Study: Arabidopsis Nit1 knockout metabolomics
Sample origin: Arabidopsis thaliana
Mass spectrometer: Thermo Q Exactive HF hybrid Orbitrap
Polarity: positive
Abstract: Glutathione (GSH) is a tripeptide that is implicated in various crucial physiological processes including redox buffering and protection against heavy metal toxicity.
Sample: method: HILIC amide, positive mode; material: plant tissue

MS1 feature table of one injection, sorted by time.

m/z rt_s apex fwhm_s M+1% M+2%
240.0504 458 3.5e6 6 17 -
130.0864 458 2.8e6 5 - -
130.0501 458 2.4e6 4 - -
87.0264 458 1.9e6 18 - -
69.0337 458 1.4e6 4 - -
148.0428 458 1.3e6 6 - -
164.0199 458 1.1e6 5 - -
198.0974 459 9.7e6 4 6 -
414.1044 459 6.5e6 4 18 -
180.0868 459 4.9e6 4 - -
210.0375 459 3.7e6 3 - -
188.0555 459 1.7e6 3 - -
238.0922 459 1.1e6 3 - -
166.1348 459 7.3e6 4 - -
158.0925 459 7.2e6 5 8 -
105.0741 459 2.5e6 5 7 -
346.0962 459 1.7e6 3 - -
257.1168 459 1.6e6 4 - -
197.0538 459 1.3e6 3 - -
218.1025 460 2.4e6 6 - -
101.0599 460 1.9e6 5 - -
225.0759 460 1.8e6 3 - -
299.1341 460 1.6e6 5 - -
368.0781 460 1.5e6 3 - -
250.0148 460 7.9e6 4 - -
244.0795 460 2.2e6 2 - -
229.0322 460 2.1e6 3 - -
383.1166 460 1.9e6 3 - -
218.0459 460 1.8e6 3 - -
100.0758 460 6.1e6 1 - -
349.1111 460 2.2e6 3 - -
66.1157 460 1.6e6 2 - -
219.0267 460 1.3e6 2 - -
146.0564 460 1.1e6 3 - -
263.0741 461 6.6e6 1 5 -
175.1405 461 4.5e6 2 - -
512.2068 461 3.6e6 3 22 -
444.1151 461 3.0e6 2 - -
154.1557 461 2.9e6 3 - -
80.2772 461 2.3e6 3 - -
177.0872 461 1.6e6 2 - -
137.0810 461 1.5e6 5 - -
80.2787 461 1.4e6 2 - -
189.1235 461 1.4e6 2 - -
259.1405 461 1.2e6 3 - -
316.1606 461 6.1e6 5 - -
129.0369 461 5.2e6 5 - -
74.0965 461 4.5e6 13 - -
488.1411 461 2.9e6 2 - -
187.0369 461 2.6e6 3 - -
177.1235 461 2.5e6 2 - -
124.0394 461 2.4e6 1 - -
225.0848 461 2.0e6 2 - -
69.2708 461 1.5e6 3 - -
287.1353 461 1.5e6 6 - -
575.2165 461 1.5e6 2 - -
209.0187 461 1.1e6 2 - -
160.0969 462 9.1e6 6 8 -
491.1641 462 8.3e6 2 24 -
112.9999 462 1.5e6 3 - -
147.0631 462 1.2e6 13 - -
100.0758 462 6.5e6 1 - -
161.0381 462 2.5e6 3 - -
159.0766 462 2.2e6 3 - -
358.1711 462 1.3e6 2 - -
124.0395 462 9.6e6 2 8 -
423.0725 462 8.2e6 2 16 8
300.1656 462 7.7e6 3 14 -
302.1349 462 5.0e6 3 15 16
531.1901 462 4.8e6 2 21 -
163.0901 462 3.5e6 14 - -
191.1214 462 2.6e6 13 - -
163.0601 462 2.2e6 2 - -
352.2235 462 1.9e6 2 - -
507.1382 462 1.9e6 2 22 -
143.0817 462 1.8e6 2 14 -
190.1076 462 1.7e6 8 10 -
430.1746 462 1.6e6 2 - -
85.0285 462 1.4e6 6 - -
93.0548 462 1.4e6 2 - -
475.1904 462 1.4e6 1 - -
191.1028 462 1.4e6 3 - -
145.0497 462 1.2e6 8 - -
285.0397 462 1.2e6 2 - -
61.0109 462 1.1e6 16 - -
305.1422 463 9.7e6 1 12 -
249.0373 463 7.5e6 2 7 8
217.0896 463 7.3e6 2 8 -
175.1079 463 4.8e6 2 7 2
391.1245 463 3.3e6 2 - -
194.1026 463 3.1e6 6 - -
101.0421 463 2.9e6 6 - -
228.1709 463 2.7e6 2 - -
260.1150 463 2.4e6 1 - -
219.1341 463 2.2e6 3 - -
210.0974 463 2.0e6 3 - -
268.1216 463 1.7e6 3 - -
97.0286 463 1.5e6 3 - -
399.1879 463 1.5e6 2 - -
193.0709 463 1.4e6 3 - -
